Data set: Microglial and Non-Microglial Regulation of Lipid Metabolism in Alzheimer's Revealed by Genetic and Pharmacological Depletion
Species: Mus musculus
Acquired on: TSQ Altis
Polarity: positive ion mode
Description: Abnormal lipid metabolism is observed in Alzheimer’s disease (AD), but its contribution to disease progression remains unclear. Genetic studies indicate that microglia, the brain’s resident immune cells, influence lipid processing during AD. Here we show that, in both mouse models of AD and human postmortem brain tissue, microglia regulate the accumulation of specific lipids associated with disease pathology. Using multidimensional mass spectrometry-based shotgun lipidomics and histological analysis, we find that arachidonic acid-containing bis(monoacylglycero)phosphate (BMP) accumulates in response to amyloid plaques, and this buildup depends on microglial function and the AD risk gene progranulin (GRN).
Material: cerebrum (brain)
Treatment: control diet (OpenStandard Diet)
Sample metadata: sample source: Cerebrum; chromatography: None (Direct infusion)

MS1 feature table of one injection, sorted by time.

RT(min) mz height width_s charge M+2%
0.03 844.7 1.1e6 4 - -
0.03 571.5 8.4e5 5 - -
0.03 558.3 7.1e5 6 - -
0.05 557.4 6.6e5 4 - -
0.05 552.4 6.3e5 5 - -
0.05 866.6 6.0e5 4 - -
0.07 711.0 3.5e5 10 - -
0.07 967.1 2.9e5 16 - -
0.08 963.9 3.2e5 12 - -
0.08 880.0 2.0e5 8 - -
0.10 671.8 3.8e5 11 - -
0.10 651.2 3.5e5 12 - -
0.10 926.0 2.5e5 13 - -
0.12 510.4 6.7e5 26 - -
0.12 553.1 3.7e5 12 - -
0.12 500.4 2.9e5 25 - -
0.12 862.1 2.2e5 7 - -
0.12 863.8 2.1e5 7 - -
0.13 889.6 3.1e5 25 - -
0.15 686.1 2.7e5 7 - -
0.15 644.7 2.1e5 13 - -
0.18 624.1 2.5e5 10 - -
0.18 868.0 2.3e5 17 - -
0.18 720.8 2.2e5 16 - -
0.20 674.8 4.0e5 6 - -
0.20 995.0 3.8e5 10 1 -
0.20 971.8 3.2e5 8 - -
0.20 668.2 2.7e5 8 - -
0.20 947.2 2.4e5 19 - -
0.20 866.4 2.2e5 5 - -
0.20 542.9 2.1e5 27 - -
0.22 747.7 6.3e5 15 - -
0.22 554.5 3.5e5 19 - -
0.22 992.3 3.4e5 9 - -
0.22 891.0 2.0e5 14 - -
0.22 994.0 2.0e5 20 - -
0.23 624.8 2.8e5 9 - -
0.23 665.1 2.1e5 20 - -
0.25 593.6 7.9e5 5 - -
0.25 824.6 6.5e5 22 - -
0.25 937.6 4.8e5 6 - -
0.25 664.3 2.3e5 9 - -
0.25 960.3 2.2e5 37 - -
0.25 975.6 2.1e5 12 - -
0.27 846.1 2.6e5 10 - -
0.27 522.0 2.0e5 10 - -
0.27 953.4 2.0e5 15 - -
0.28 712.4 8.8e5 8 1 -
0.28 645.7 6.0e5 6 - -
0.28 621.7 3.2e5 8 - -
0.28 581.8 2.5e5 5 - -
0.28 955.4 2.1e5 11 - -
0.30 721.3 3.4e5 11 - -
0.30 985.2 3.1e5 19 - -
0.30 975.0 2.7e5 6 - -
0.30 714.1 2.7e5 8 - -
0.30 988.9 2.6e5 23 1 -
0.30 995.6 2.3e5 8 - -
0.30 993.4 2.2e5 8 - -
0.30 869.1 2.2e5 8 - -
0.32 899.2 4.3e5 8 - -
0.32 964.6 2.3e5 20 - -
0.32 867.2 2.0e5 20 - -
0.33 581.4 8.1e5 11 - -
0.33 905.7 4.0e5 21 - -
0.33 641.6 3.9e5 27 - -
0.33 927.1 2.8e5 24 - -
0.33 675.9 2.8e5 7 - -
0.33 923.6 2.6e5 32 - -
0.33 948.9 2.5e5 22 - -
0.33 940.0 2.5e5 13 - -
0.33 936.4 2.3e5 28 - -
0.33 868.5 2.2e5 12 - -
0.33 638.9 2.1e5 16 - -
0.35 860.9 3.1e5 13 - -
0.35 954.6 2.9e5 22 1 -
0.35 870.1 2.9e5 28 - -
0.35 952.9 2.7e5 25 - -
0.35 880.7 2.7e5 6 - -
0.35 973.1 2.1e5 9 - -
0.35 924.2 2.1e5 28 - -
0.35 926.2 2.1e5 16 - -
0.37 726.5 6.2e5 4 - -
0.37 942.4 3.3e5 33 - -
0.37 987.5 2.9e5 14 - -
0.37 944.4 2.8e5 16 - -
0.37 727.1 2.7e5 21 - -
0.37 955.0 2.4e5 11 - -
0.37 893.2 2.3e5 7 - -
0.37 965.9 2.3e5 8 - -
0.37 606.9 2.1e5 24 - -
0.38 866.6 4.8e5 6 - -
0.38 597.1 4.6e5 6 - -
0.38 672.7 3.4e5 10 - -
0.38 939.0 2.7e5 9 - -
0.38 627.8 2.4e5 16 - -
0.38 709.8 2.2e5 11 - -
0.38 880.1 2.1e5 7 - -
0.38 638.6 2.0e5 21 - -
0.40 829.1 3.6e5 6 - -
0.40 981.6 2.7e5 14 - -
0.40 963.4 2.3e5 20 - -
0.40 558.3 2.2e5 17 - -
0.40 958.6 2.0e5 17 - -
0.40 937.3 2.0e5 10 - -
0.42 556.4 4.1e5 5 - -
0.42 863.1 3.8e5 8 1 -
0.42 604.6 3.3e5 21 - -
0.42 968.0 3.1e5 285 - -
0.42 916.3 2.9e5 14 1 -
0.42 983.2 2.3e5 31 - -
0.42 868.0 2.2e5 8 - -
0.42 908.2 2.1e5 33 - -
0.43 512.6 3.3e5 8 - -
0.43 919.6 3.3e5 22 - -
0.43 919.1 3.3e5 6 - -
0.43 673.9 2.5e5 7 - -
0.43 853.4 2.4e5 5 - -
0.43 877.3 2.4e5 14 - -
0.43 883.1 2.3e5 10 - -
0.45 932.5 3.9e5 10 1 -
0.45 995.9 2.2e5 10 - -
0.47 950.3 2.8e5 7 - -
0.47 974.2 2.4e5 34 - -
0.50 944.0 2.8e5 13 1 -
0.50 996.4 2.3e5 21 - -
0.52 939.7 5.8e5 6 - -
0.52 914.0 4.1e5 7 - -
0.52 621.4 4.0e5 275 - -
0.52 845.2 2.4e5 8 - -
0.52 956.3 2.1e5 281 - -
0.52 895.0 2.0e5 12 - -
0.52 992.6 2.0e5 37 - -
0.53 952.3 2.5e5 17 - -
0.53 865.9 2.0e5 12 - -
0.55 746.6 1.4e6 5 - -
0.55 847.2 3.1e5 13 - -
0.55 980.3 3.0e5 29 - -
0.55 652.0 2.3e5 7 - -
0.55 950.7 2.1e5 6 - -
0.57 910.7 5.8e5 4 - -
0.57 911.9 5.6e5 4 - -
0.57 881.5 2.5e5 18 - -
0.58 868.6 4.9e5 8 - -
0.58 673.6 3.6e5 13 - -
0.58 946.9 3.4e5 14 - -
0.58 871.1 2.6e5 9 - -
0.58 729.3 2.4e5 9 - -
0.58 928.5 2.2e5 11 - -
0.58 951.1 2.0e5 276 - -
0.60 630.5 7.2e5 4 - -
0.60 925.8 4.2e5 24 - -
0.60 513.6 3.5e5 5 - -
0.60 687.0 3.3e5 11 - -
0.60 514.4 3.2e5 17 - -
0.62 858.7 8.5e5 4 - -
0.62 937.8 3.0e5 270 - -
0.62 999.0 2.6e5 284 - -
0.62 978.4 2.1e5 13 - -
0.63 873.1 5.3e5 4 - -
0.63 686.1 2.4e5 4 - -
0.63 620.9 2.2e5 6 - -
0.65 932.0 3.7e5 31 - -
0.65 985.2 3.3e5 13 1 -
0.65 949.1 2.6e5 26 - -
0.65 877.6 2.5e5 277 - -
0.65 666.4 2.4e5 26 - -
0.65 975.6 2.4e5 282 - -
0.67 552.5 5.1e5 8 - -
0.67 909.4 3.6e5 17 - -
0.67 967.6 3.4e5 272 1 -
0.67 701.9 3.4e5 9 - -
0.67 686.5 2.8e5 22 - -
0.67 970.4 2.7e5 7 - -
0.67 607.6 2.3e5 12 - -
0.67 567.2 2.2e5 10 - -
0.67 875.2 2.2e5 26 - -
0.68 510.5 9.2e5 10 - -
0.68 866.6 4.7e5 7 - -
0.68 822.5 3.6e5 13 - -
0.68 885.4 3.4e5 13 - -
0.68 747.9 3.1e5 13 - -
0.68 883.7 3.0e5 52 - -
0.68 697.6 2.9e5 10 - -
0.68 962.5 2.7e5 35 - -
0.68 947.4 2.5e5 31 - -
0.68 964.3 2.5e5 17 1 -
0.68 965.0 2.4e5 20 - -
0.68 654.9 2.0e5 10 - -
0.70 717.6 1.1e6 8 - -
0.70 897.8 4.9e5 40 - -
0.70 996.8 4.8e5 5 1 -
0.70 593.5 3.4e5 25 - -
0.70 887.6 3.0e5 22 - -
0.70 710.8 2.9e5 12 - -
0.70 912.4 2.7e5 12 - -
0.70 582.5 2.7e5 33 - -
0.70 941.4 2.5e5 11 - -
0.70 988.7 2.3e5 275 - -
0.70 934.7 2.3e5 26 - -
0.70 639.6 2.1e5 266 - -
0.72 707.5 8.3e5 6 - -
0.72 926.8 3.0e5 270 - -
0.72 860.6 3.0e5 262 - -
0.72 934.3 2.7e5 7 - -
0.72 931.1 2.6e5 10 - -
0.72 901.8 2.4e5 15 - -
0.72 609.4 2.4e5 10 - -
0.72 894.7 2.3e5 19 - -
0.72 867.9 2.3e5 8 - -
0.72 922.9 2.2e5 48 - -
0.73 535.3 6.5e5 20 - -
0.73 636.6 5.8e5 4 - -
0.73 989.5 4.7e5 11 - -
0.73 720.7 3.6e5 10 - -
0.73 554.3 3.4e5 45 1 -
0.73 674.8 3.3e5 16 - -
0.73 720.2 3.2e5 11 - -
0.73 595.1 2.9e5 5 - -
0.73 940.8 2.8e5 34 - -
0.73 944.4 2.7e5 11 - -
0.73 969.3 2.7e5 39 - -
0.73 896.3 2.6e5 8 - -
0.73 937.0 2.4e5 26 - -
0.73 994.8 2.3e5 19 - -
0.73 976.7 2.2e5 274 - -
0.73 638.4 2.2e5 265 - -
0.73 919.9 2.2e5 20 - -
0.73 644.5 2.1e5 279 - -
0.75 611.5 8.3e5 5 1 -
0.75 846.1 3.5e5 13 - -
0.75 623.5 3.3e5 281 - -
0.75 597.0 3.2e5 10 - -
0.75 888.0 3.2e5 5 - -
0.75 916.4 2.9e5 13 - -
0.75 607.3 2.4e5 262 - -
0.77 712.4 4.4e5 267 - -
0.77 514.4 2.9e5 5 - -
0.77 710.2 2.7e5 10 - -
0.77 876.6 2.6e5 281 - -
0.77 963.5 2.2e5 269 - -
0.77 955.4 2.2e5 11 - -
0.77 879.1 2.1e5 8 - -
0.77 987.6 2.0e5 6 - -
0.78 540.5 2.6e5 8 - -
0.78 868.4 2.3e5 9 - -
0.80 921.6 4.6e5 5 - -
0.80 920.9 3.4e5 7 - -
0.80 856.9 2.5e5 17 - -
0.80 707.8 2.0e5 10 - -
0.82 863.7 4.7e5 5 - -
0.82 749.0 3.6e5 12 - -
0.82 553.3 3.6e5 18 - -
0.82 829.9 3.3e5 13 - -
0.82 963.0 2.2e5 20 - -
0.82 958.6 2.0e5 13 - -
0.83 984.7 5.7e5 16 - -
0.83 599.5 5.7e5 24 - -
0.83 593.0 4.5e5 4 - -
0.83 986.7 2.8e5 41 - -
0.83 619.5 2.7e5 268 - -
0.83 635.2 2.4e5 11 - -
0.83 996.3 2.2e5 11 - -
0.85 928.9 5.0e5 6 - -
0.85 724.2 3.6e5 8 - -
0.85 714.6 2.9e5 253 - -
0.85 560.0 2.0e5 13 - -
0.87 702.7 6.1e5 6 - -
0.87 945.9 2.6e5 253 - -
0.87 980.1 2.3e5 15 - -
0.87 643.2 2.1e5 8 - -
0.89 929.7 5.4e5 7 - -
0.89 927.9 4.7e5 10 - -
0.89 936.0 2.5e5 262 - -
0.90 893.7 4.3e5 253 - -
0.90 672.9 3.9e5 250 - -
0.90 970.4 3.7e5 254 - -
0.90 891.0 2.8e5 4 - -
0.90 667.0 2.6e5 259 - -
0.90 704.1 2.6e5 7 - -
0.90 990.7 2.3e5 255 - -
0.92 699.6 6.0e5 7 - -
0.92 943.8 5.9e5 255 - -
0.92 565.4 4.2e5 12 - -
0.92 698.6 4.0e5 12 - -
0.92 673.9 2.7e5 8 - -
0.92 855.0 2.0e5 8 - -
0.94 884.7 5.1e5 4 - -
0.94 883.9 3.5e5 24 - -
0.94 948.3 2.4e5 255 - -
0.95 709.5 6.0e5 247 - -
0.95 873.8 5.3e5 252 1 -
0.95 961.7 3.8e5 248 - -
0.95 899.4 3.5e5 249 - -
0.95 896.7 3.3e5 296 - -
0.95 891.5 3.2e5 247 1 -
0.95 881.2 3.2e5 8 - -
0.95 889.7 3.0e5 280 1 -
0.95 931.8 2.7e5 253 - -
0.95 826.7 2.6e5 11 - -
0.95 610.5 2.6e5 260 - -
0.95 882.7 2.5e5 258 - -
0.95 937.0 2.4e5 247 - -
0.95 686.0 2.3e5 8 - -
0.95 938.4 2.2e5 254 - -
0.95 948.6 2.1e5 281 - -
0.95 928.4 2.1e5 251 - -
0.97 700.5 8.1e5 8 - -
0.97 942.8 5.7e5 252 - -
0.97 557.2 4.5e5 5 - -
0.97 643.5 3.3e5 263 - -
0.97 598.6 2.7e5 8 - -
0.97 642.4 2.3e5 254 - -
0.97 657.9 2.3e5 248 1 -
0.97 668.0 2.1e5 253 - -
0.97 609.2 2.1e5 276 - -
0.97 626.5 2.1e5 250 - -
0.97 561.0 2.0e5 5 - -
0.97 981.2 2.0e5 267 - -
0.97 556.4 2.0e5 19 - -
0.99 878.6 4.1e5 11 - -
0.99 959.8 3.9e5 261 - -
0.99 969.8 3.2e5 265 - -
0.99 878.1 3.2e5 249 - -
0.99 651.7 3.1e5 259 - -
0.99 663.1 2.6e5 253 - -
0.99 979.2 2.3e5 258 - -
0.99 958.9 2.2e5 256 - -
0.99 977.3 2.2e5 255 1 -
0.99 987.7 2.1e5 263 - -
1.00 752.7 1.4e6 249 - -
1.00 826.3 8.1e5 243 - -
1.00 678.4 3.7e5 248 - -
1.00 677.0 3.2e5 253 - -
1.00 946.9 2.1e5 249 - -
1.00 909.2 2.1e5 249 - -
1.00 950.5 2.1e5 248 - -
1.00 887.3 2.0e5 248 - -
5.02 987.2 2.0e5 268 - -
5.05 684.5 4.4e5 3 - -
5.06 989.9 3.6e5 5 1 -
5.06 825.2 3.0e5 249 - -
5.06 869.3 2.4e5 264 - -
5.06 637.9 2.0e5 256 - -
5.08 958.3 2.4e5 271 - -
5.08 974.4 2.1e5 259 - -
5.09 956.6 2.3e5 6 - -
5.09 988.2 2.1e5 278 - -
5.10 638.5 3.3e5 4 - -
5.10 639.4 2.3e5 9 - -
5.10 686.5 2.2e5 22 - -
5.12 887.8 5.8e5 5 - -
5.12 886.7 5.2e5 10 - -
5.12 893.5 2.0e5 19 - -
5.13 890.0 2.5e5 14 - -
5.14 901.3 2.8e5 3 - -
5.14 934.0 2.1e5 24 - -
5.16 897.7 7.4e5 3 - -
5.16 874.6 2.5e5 14 - -
5.16 925.3 2.2e5 13 - -
5.16 894.0 2.0e5 6 - -
5.17 872.7 5.0e5 6 - -
5.17 978.4 2.9e5 3 - -
5.17 871.2 2.6e5 24 - -
5.17 977.6 2.5e5 9 - -
5.17 700.0 2.0e5 7 - -
5.17 995.8 2.0e5 270 - -
5.18 979.7 2.3e5 315 1 -
5.20 880.2 2.2e5 16 - -
5.21 944.8 3.6e5 21 - -
5.22 645.4 4.2e5 10 - -
5.22 673.6 3.8e5 6 - -
5.22 852.5 3.5e5 16 - -
5.22 898.1 2.4e5 3 - -
5.22 672.7 2.2e5 12 - -
5.24 853.4 5.4e5 6 - -
5.24 923.5 3.5e5 6 - -
5.24 922.4 2.6e5 279 - -
5.24 943.1 2.0e5 6 - -
5.25 846.0 3.7e5 5 - -
5.25 747.8 3.5e5 11 - -
5.25 943.4 2.4e5 16 - -
5.25 703.0 2.1e5 12 - -
5.25 703.9 2.0e5 6 - -
5.26 932.5 3.9e5 4 - -
5.26 863.3 2.0e5 9 - -
5.28 896.3 3.1e5 22 - -
5.28 885.0 2.9e5 6 - -
5.28 643.4 2.5e5 265 - -
5.28 883.7 2.4e5 21 - -
5.28 968.5 2.3e5 30 - -
5.28 882.1 2.1e5 18 - -
5.28 990.7 2.0e5 22 - -
5.29 678.5 4.1e5 4 - -
5.29 677.7 4.1e5 5 - -
5.29 890.9 3.4e5 10 - -
5.29 993.0 3.2e5 5 1 -
5.29 720.7 2.6e5 271 - -
5.29 660.1 2.6e5 9 - -
5.29 860.2 2.6e5 6 - -
